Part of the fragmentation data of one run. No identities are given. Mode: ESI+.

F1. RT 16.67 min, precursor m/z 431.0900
* (147.066 8%)
* (149.045 46%)
* (150.044 7%)
* (151.042 16%)
* (167.056 9%)
* (225.043 6%)
* (326.985 8%)
* (341.019 22%)
* (342.018 33%)
* (343.016 100%)
* (359.029 23%)
* (360.029 35%)
* (361.027 99%)
* (431.088 10%)

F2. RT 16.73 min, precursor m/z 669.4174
* (539.385 4%)
* (549.556 13%)
* (571.651 70%)
* (581.479 6%)
* (609.460 5%)
* (611.468 100%)
* (651.528 11%)

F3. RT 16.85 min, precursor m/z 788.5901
* (601.622 14%)
* (602.654 19%)
* (603.622 100%)
* (730.634 94%)

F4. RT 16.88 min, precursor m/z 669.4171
* (283.133 6%)
* (311.338 11%)
* (327.245 7%)
* (341.272 8%)
* (370.221 6%)
* (383.442 6%)
* (425.235 8%)
* (447.337 6%)
* (477.707 7%)
* (481.422 8%)
* (521.303 8%)
* (539.441 9%)
* (543.626 15%)
* (544.578 100%)
* (545.597 62%)
* (549.555 28%)
* (571.587 75%)
* (593.485 13%)
* (609.584 18%)
* (611.534 70%)
* (651.592 28%)
* (652.524 18%)

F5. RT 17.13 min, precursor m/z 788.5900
* (367.181 8%)
* (601.552 14%)
* (602.633 25%)
* (603.577 100%)
* (730.578 92%)

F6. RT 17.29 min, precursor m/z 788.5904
* (601.730 7%)
* (602.682 11%)
* (603.643 100%)
* (730.651 77%)

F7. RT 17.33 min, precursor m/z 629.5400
* (269.277 6%)
* (270.268 6%)
* (341.407 86%)
* (342.332 100%)
* (343.314 14%)

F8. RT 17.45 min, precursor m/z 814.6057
* (627.605 13%)
* (628.718 28%)
* (629.625 100%)
* (755.566 8%)
* (756.631 11%)

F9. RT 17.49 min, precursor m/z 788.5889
* (602.742 4%)
* (603.593 100%)
* (647.528 14%)
* (730.595 54%)

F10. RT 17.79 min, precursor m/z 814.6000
* (627.689 14%)
* (628.727 39%)
* (629.650 100%)

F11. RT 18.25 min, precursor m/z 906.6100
* (287.078 27%)
* (355.207 36%)
* (425.266 21%)
* (429.227 27%)
* (477.381 17%)
* (588.503 31%)
* (627.327 16%)
* (629.728 27%)
* (630.588 16%)
* (646.474 16%)
* (723.552 22%)
* (732.539 16%)
* (752.789 25%)
* (766.757 22%)
* (776.123 18%)
* (831.641 17%)
* (846.537 96%)
* (847.565 100%)
* (848.340 25%)
* (870.977 17%)
* (888.852 79%)
* (889.691 75%)

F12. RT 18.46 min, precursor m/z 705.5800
* (184.073 100%)
* (185.077 28%)
* (186.078 12%)

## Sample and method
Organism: Homo sapiens
Acquired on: LTQ Orbitrap Velos
Preparation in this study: Lipids extracted from cell monolayers by chloroform/methanol (MPLEx); lipid phase analysed by LC-MS/MS on an LTQ Orbitrap Velos, positive mode.
Method: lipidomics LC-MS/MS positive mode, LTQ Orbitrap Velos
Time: 48 h
Treatment: mock infection (no virus)
Extract: chloroform/methanol lipid phase (MPLEx)
Material: hepatocarcinoma cell line cells
Dataset: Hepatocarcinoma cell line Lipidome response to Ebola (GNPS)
